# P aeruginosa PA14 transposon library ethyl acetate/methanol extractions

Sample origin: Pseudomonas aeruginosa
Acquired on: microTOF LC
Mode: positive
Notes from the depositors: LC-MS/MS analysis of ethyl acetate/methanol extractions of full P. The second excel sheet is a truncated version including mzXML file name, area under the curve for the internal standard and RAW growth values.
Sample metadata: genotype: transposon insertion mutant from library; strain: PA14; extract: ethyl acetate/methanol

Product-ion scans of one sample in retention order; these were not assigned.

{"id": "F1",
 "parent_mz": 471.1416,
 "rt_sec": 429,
 "Mz": [469.390, 172.120, 116.061, 299.272, 253.145, 231.034, 288.033, 468.405],
 "h": [100, 19, 11, 4, 3, 3, 3, 3]}

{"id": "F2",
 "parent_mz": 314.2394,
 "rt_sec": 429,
 "Mz": [175.068, 198.098, 176.080, 159.074, 312.196, 186.059, 141.107, 154.067, 147.075, 225.123, 200.113, 227.098, 161.051, 188.081, 172.078, 212.118],
 "h": [100, 76, 72, 60, 44, 38, 37, 36, 35, 30, 29, 29, 28, 24, 23, 22]}

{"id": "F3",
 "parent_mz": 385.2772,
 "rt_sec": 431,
 "Mz": [273.122, 161.000, 102.014, 274.128, 162.995, 382.293, 275.123, 340.297, 103.013, 161.996, 232.090, 351.213, 276.128, 118.986, 160.913, 286.196],
 "h": [100, 57, 20, 12, 11, 8, 8, 7, 6, 6, 4, 4, 4, 4, 4, 4]}

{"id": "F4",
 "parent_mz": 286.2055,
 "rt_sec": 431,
 "Mz": [186.058, 175.068, 188.072, 184.078, 174.055, 147.071, 187.062, 198.094, 133.052, 159.069, 202.092, 172.076, 134.064, 146.066, 284.328, 189.079, 212.118, 176.072, 148.081, 242.171, 255.054, 200.078, 158.069, 182.080, 227.107, 160.081, 243.790, 214.132, 148.982, 201.088, 203.090, 284.181, 233.092, 161.091, 260.201],
 "h": [100, 82, 28, 24, 20, 14, 13, 12, 12, 12, 11, 10, 10, 10, 10, 9, 9, 8, 7, 7, 7, 7, 6, 6, 6, 6, 6, 5, 5, 5, 5, 5, 4, 4, 4]}

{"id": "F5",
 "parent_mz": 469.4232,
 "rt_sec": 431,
 "Mz": [172.119, 121.095, 367.317, 278.144, 116.063, 354.254, 170.155, 314.298, 429.274, 296.027, 270.029, 467.024],
 "h": [100, 28, 26, 25, 23, 21, 20, 17, 17, 16, 16, 11]}

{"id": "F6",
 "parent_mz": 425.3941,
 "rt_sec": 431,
 "Mz": [423.329, 391.261, 422.460],
 "h": [100, 86, 75]}

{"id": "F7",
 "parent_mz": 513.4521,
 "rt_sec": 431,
 "Mz": [226.955, 260.170, 258.158, 168.016, 315.067, 256.142, 468.414, 172.123, 359.226, 495.376, 173.077, 186.050, 475.324],
 "h": [100, 62, 47, 38, 38, 36, 36, 35, 35, 32, 29, 29, 29]}

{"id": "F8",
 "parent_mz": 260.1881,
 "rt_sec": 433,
 "Mz": [175.067, 188.073, 146.064, 147.073, 159.076, 186.061, 176.071, 172.079, 134.064, 191.091, 190.088, 200.103, 202.096, 258.168, 258.322, 158.063, 132.042, 184.081, 242.160, 93.058, 160.073, 187.059],
 "h": [100, 43, 36, 21, 20, 15, 13, 12, 8, 7, 7, 7, 5, 5, 5, 5, 4, 4, 4, 4, 4, 4]}

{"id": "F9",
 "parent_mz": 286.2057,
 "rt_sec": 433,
 "Mz": [186.059, 175.067, 159.069, 147.075, 188.076, 176.067, 172.081, 187.064, 184.075, 189.085, 174.060, 146.063, 200.078, 116.049, 198.095, 267.812, 214.097, 202.091, 242.150, 201.082, 183.071, 284.197, 118.083, 177.075, 244.796, 160.081, 240.145, 199.095, 204.109, 284.343],
 "h": [100, 53, 31, 21, 20, 19, 13, 11, 10, 10, 9, 8, 8, 7, 6, 6, 6, 5, 5, 5, 4, 4, 4, 4, 4, 4, 4, 4, 3, 3]}

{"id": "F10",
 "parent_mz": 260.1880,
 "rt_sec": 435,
 "Mz": [175.068, 159.074, 147.071, 258.161, 186.066, 172.081, 188.078, 146.069, 202.084, 116.054, 148.073, 162.039, 200.077, 133.055, 189.076, 216.148, 176.076, 209.232, 187.104],
 "h": [100, 43, 27, 26, 23, 20, 18, 17, 13, 12, 11, 11, 11, 9, 9, 8, 7, 7, 7]}

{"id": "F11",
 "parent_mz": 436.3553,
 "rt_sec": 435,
 "Mz": [380.268, 420.285, 406.280, 381.258, 421.295, 191.136, 324.195, 434.402, 351.214, 371.066, 378.234, 405.280, 177.143, 301.216, 274.204, 364.234, 433.983, 188.143, 426.309, 365.261],
 "h": [100, 37, 36, 27, 26, 22, 18, 18, 17, 16, 16, 14, 14, 14, 13, 13, 13, 12, 12, 10]}

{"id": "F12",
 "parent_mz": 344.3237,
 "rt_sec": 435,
 "Mz": [328.268, 342.250, 329.275, 330.276, 314.257, 244.169, 230.163, 341.180, 175.071, 232.178, 214.082, 300.088, 333.908, 313.248],
 "h": [100, 33, 30, 26, 22, 20, 19, 13, 12, 12, 11, 9, 9, 9]}

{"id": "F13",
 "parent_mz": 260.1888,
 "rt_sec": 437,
 "Mz": [175.068, 147.069, 188.076, 186.063, 176.073, 189.086, 162.057, 187.060, 130.072, 160.074, 172.078, 258.149, 159.072, 165.064, 146.064, 200.095, 158.060],
 "h": [100, 37, 21, 12, 10, 7, 7, 7, 6, 6, 5, 5, 5, 5, 5, 5, 3]}

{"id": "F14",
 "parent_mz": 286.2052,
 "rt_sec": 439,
 "Mz": [186.059, 175.067, 188.077, 202.089, 174.057, 176.070, 200.077, 187.062, 146.060, 189.083, 158.063, 284.350, 159.078, 133.059, 201.250, 162.063, 148.078, 147.076, 173.051, 269.170, 267.051, 184.081, 198.102, 201.080],
 "h": [100, 88, 38, 29, 24, 22, 20, 18, 16, 13, 12, 12, 12, 12, 11, 11, 10, 9, 8, 8, 7, 7, 5, 4]}

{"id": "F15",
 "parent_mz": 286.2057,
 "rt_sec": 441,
 "Mz": [186.056, 175.062, 187.061, 284.320, 159.071, 248.117, 188.066, 200.070, 199.057, 174.055, 176.063, 144.081, 268.172, 147.073, 214.098, 190.095, 189.095, 148.079, 185.084],
 "h": [100, 76, 36, 35, 26, 23, 22, 18, 16, 16, 15, 14, 13, 11, 11, 10, 10, 9, 9]}

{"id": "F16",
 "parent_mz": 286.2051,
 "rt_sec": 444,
 "Mz": [186.057, 175.068, 172.080, 159.071, 202.082, 284.138, 189.078, 188.069, 197.138, 273.210, 185.085, 147.070, 170.062, 160.064, 174.055, 200.066, 184.071],
 "h": [100, 76, 22, 18, 13, 13, 12, 10, 10, 10, 10, 9, 8, 8, 8, 8, 7]}

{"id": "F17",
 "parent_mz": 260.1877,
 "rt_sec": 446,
 "Mz": [175.066, 176.076, 186.088, 162.063, 94.069, 147.074, 188.070, 258.144, 159.067, 146.063, 172.073, 119.076, 198.098, 202.083, 173.081],
 "h": [100, 25, 24, 17, 14, 14, 14, 14, 14, 13, 13, 11, 10, 10, 9]}

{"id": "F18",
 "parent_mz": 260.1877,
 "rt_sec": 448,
 "Mz": [175.065, 186.059, 147.074, 146.063, 159.075, 188.100, 258.169, 162.055],
 "h": [100, 60, 39, 38, 33, 20, 16, 14]}

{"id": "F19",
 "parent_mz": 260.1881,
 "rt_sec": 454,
 "Mz": [175.068, 146.063, 258.155, 186.071, 159.069, 184.081, 176.072, 162.046, 145.094, 189.078, 200.112, 177.066, 202.100, 160.073],
 "h": [100, 37, 31, 29, 22, 22, 20, 17, 16, 15, 14, 12, 12, 11]}

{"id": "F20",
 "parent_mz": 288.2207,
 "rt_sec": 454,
 "Mz": [286.183, 186.058, 175.063, 159.074, 188.076, 148.072, 189.087, 203.089, 146.064, 174.076, 198.094, 158.067, 202.091, 147.070, 172.072, 187.067, 216.100, 176.066, 162.063, 226.127],
 "h": [100, 87, 57, 35, 35, 16, 16, 16, 15, 15, 15, 13, 12, 11, 11, 10, 10, 9, 9, 8]}

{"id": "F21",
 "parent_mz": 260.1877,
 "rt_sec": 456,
 "Mz": [175.067, 176.066, 147.072, 146.068, 172.081, 189.088, 188.077, 242.161, 158.067, 159.061, 148.073, 170.097, 186.067, 131.089, 202.092],
 "h": [100, 45, 37, 30, 28, 27, 22, 20, 18, 18, 16, 14, 14, 14, 13]}

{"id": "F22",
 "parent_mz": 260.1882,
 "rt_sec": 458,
 "Mz": [175.067, 188.079, 233.910, 258.152, 230.113, 161.058, 147.070, 200.103, 133.055, 143.074, 174.058, 186.049, 199.104, 176.067, 146.063, 159.067, 201.118, 178.094, 247.125, 160.081, 177.075, 189.096, 162.055, 185.086, 191.100],
 "h": [100, 44, 23, 23, 21, 18, 18, 18, 17, 15, 15, 14, 14, 14, 13, 13, 13, 12, 12, 11, 11, 11, 10, 9, 9]}

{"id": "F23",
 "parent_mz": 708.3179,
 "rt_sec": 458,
 "Mz": [667.236, 669.235, 668.238, 651.191, 652.216, 670.235, 433.118, 299.028, 417.106, 461.059, 301.027, 435.136, 383.088, 385.074, 667.746, 416.104, 400.060, 141.068, 368.956, 279.133, 332.057, 529.086, 176.118, 399.138, 553.824, 653.204, 226.953, 267.927, 317.054, 462.117, 327.035, 280.124, 325.159, 401.104, 439.196, 479.097],
 "h": [100, 55, 51, 22, 16, 15, 11, 11, 9, 9, 8, 8, 7, 7, 7, 7, 6, 6, 6, 6, 6, 6, 5, 5, 5, 5, 5, 5, 5, 5, 5, 5, 5, 5, 5, 5]}

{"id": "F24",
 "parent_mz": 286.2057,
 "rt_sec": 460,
 "Mz": [186.058, 175.065, 174.052, 158.062, 202.083, 159.074, 200.070, 162.054, 214.089, 255.164, 284.321, 185.088, 188.072, 170.095, 187.067, 154.065, 208.217],
 "h": [100, 51, 43, 36, 30, 28, 21, 15, 14, 14, 13, 13, 12, 12, 12, 10, 10]}

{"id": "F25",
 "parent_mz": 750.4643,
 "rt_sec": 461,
 "Mz": [709.376, 710.378, 711.376, 693.349, 712.378, 609.218, 270.834, 217.121, 485.407, 523.205, 695.341, 746.277, 668.228, 671.324, 705.596, 711.657, 337.045, 471.146, 694.331],
 "h": [100, 35, 18, 17, 15, 7, 7, 6, 6, 6, 6, 6, 5, 5, 5, 5, 5, 5, 4]}

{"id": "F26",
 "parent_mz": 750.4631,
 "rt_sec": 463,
 "Mz": [709.378, 710.376, 711.376, 712.370, 693.343, 387.208, 694.343, 744.465, 617.515, 631.426, 329.238, 713.383, 265.967, 588.904, 653.306, 695.341, 696.329, 331.149],
 "h": [100, 37, 27, 16, 13, 12, 9, 8, 8, 7, 6, 6, 4, 4, 4, 4, 3, 3]}

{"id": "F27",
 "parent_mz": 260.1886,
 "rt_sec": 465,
 "Mz": [188.072, 175.065, 159.070, 176.065, 147.071, 130.063, 162.054, 158.065, 187.058, 202.072, 146.070, 214.126, 240.277, 189.077, 149.089, 186.074],
 "h": [100, 99, 46, 28, 27, 26, 22, 21, 20, 20, 18, 15, 15, 14, 12, 12]}

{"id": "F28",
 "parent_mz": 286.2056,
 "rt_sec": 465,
 "Mz": [186.055, 147.073, 284.194, 175.063, 188.070, 159.069, 104.057, 146.062, 160.039, 198.092, 220.194, 185.082, 184.097],
 "h": [100, 20, 20, 18, 13, 9, 8, 8, 8, 8, 8, 7, 6]}

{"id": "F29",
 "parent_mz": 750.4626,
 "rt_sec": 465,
 "Mz": [709.374, 710.380, 711.378, 712.392, 488.176, 401.192, 356.028, 441.292, 269.095, 489.205, 196.002, 315.058, 333.054, 694.367, 693.346, 713.353, 734.413, 613.709, 695.345],
 "h": [100, 42, 29, 7, 5, 5, 5, 5, 4, 4, 4, 4, 4, 4, 4, 4, 4, 3, 3]}

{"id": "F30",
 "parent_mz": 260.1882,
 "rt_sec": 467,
 "Mz": [175.068, 159.072, 147.065, 186.097, 170.065, 118.075, 188.077, 258.146, 189.077, 203.088, 134.063, 217.093, 172.071, 187.084, 198.096, 226.136],
 "h": [100, 23, 19, 19, 17, 16, 15, 15, 13, 12, 11, 11, 10, 10, 10, 10]}

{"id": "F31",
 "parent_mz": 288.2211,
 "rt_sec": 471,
 "Mz": [286.181, 186.059, 175.069, 160.074, 188.073, 196.077, 189.080, 172.082, 184.082, 174.061, 228.098, 176.046, 199.105, 201.089, 202.090, 159.074, 148.082, 147.075, 198.099],
 "h": [100, 88, 51, 38, 25, 24, 22, 20, 19, 17, 17, 16, 16, 16, 15, 15, 14, 13, 12]}

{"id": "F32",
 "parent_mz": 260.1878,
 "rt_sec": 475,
 "Mz": [175.065, 188.072, 130.064, 159.053, 187.073, 231.158, 186.092, 237.068, 147.073, 176.072, 131.077, 160.065, 175.002, 172.080, 149.028, 146.074],
 "h": [100, 33, 31, 30, 27, 27, 25, 23, 21, 21, 20, 19, 19, 18, 16, 14]}

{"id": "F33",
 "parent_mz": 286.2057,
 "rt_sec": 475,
 "Mz": [186.060, 175.065, 146.063, 214.080, 174.059, 188.077, 238.031, 185.085, 190.087, 162.055, 284.356, 189.082, 200.085, 159.074, 172.080, 202.091, 147.074, 160.075],
 "h": [100, 48, 23, 21, 16, 16, 14, 13, 13, 12, 12, 11, 11, 11, 11, 11, 10, 7]}

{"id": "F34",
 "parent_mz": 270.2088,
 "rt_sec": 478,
 "Mz": [185.085, 159.074, 184.079, 154.066, 172.072, 238.140, 226.118, 158.071, 221.854, 173.085, 160.097, 170.088],
 "h": [100, 83, 44, 36, 34, 32, 27, 26, 26, 23, 22, 22]}

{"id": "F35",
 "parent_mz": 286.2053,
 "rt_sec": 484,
 "Mz": [186.057, 202.089, 175.063, 189.086, 188.075, 176.070, 183.078, 146.067, 184.080, 212.107, 200.084, 163.054, 201.068, 147.065, 198.093, 154.073, 270.189, 158.062],
 "h": [100, 84, 79, 63, 44, 42, 37, 30, 30, 26, 25, 21, 21, 20, 19, 18, 16, 15]}

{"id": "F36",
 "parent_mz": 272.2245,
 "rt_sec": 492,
 "Mz": [270.189, 159.072, 172.080, 169.091, 183.070, 160.073, 185.090, 198.097, 187.094, 168.087, 184.097],
 "h": [100, 69, 24, 22, 21, 19, 16, 16, 15, 13, 9]}

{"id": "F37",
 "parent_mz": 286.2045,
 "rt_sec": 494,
 "Mz": [186.059, 175.065, 172.080, 147.074, 188.077, 168.082, 130.072, 131.077, 173.094, 212.117, 284.199, 265.045, 199.113, 202.088, 284.334],
 "h": [100, 66, 23, 19, 13, 10, 9, 9, 9, 9, 9, 8, 7, 7, 7]}

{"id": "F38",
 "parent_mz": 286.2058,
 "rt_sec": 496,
 "Mz": [175.070, 159.070, 186.063, 187.063, 202.106, 188.076, 172.073, 161.083, 214.079, 198.089, 130.072, 174.060, 162.063, 199.104, 176.109, 200.104, 184.078, 284.344],
 "h": [100, 25, 18, 13, 13, 12, 12, 11, 10, 9, 8, 8, 8, 8, 7, 7, 6, 6]}

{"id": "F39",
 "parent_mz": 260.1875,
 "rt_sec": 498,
 "Mz": [175.067, 159.071, 258.162, 147.079, 185.078, 163.055, 186.076, 192.080, 173.086, 146.064, 188.073, 172.093],
 "h": [100, 56, 28, 25, 22, 21, 20, 19, 17, 16, 13, 12]}

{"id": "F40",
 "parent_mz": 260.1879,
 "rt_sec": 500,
 "Mz": [175.070, 147.071, 146.072, 162.060, 258.160, 188.074, 159.073, 105.055, 229.149, 158.073, 258.283, 176.077],
 "h": [100, 29, 29, 26, 22, 19, 18, 16, 16, 13, 13, 11]}
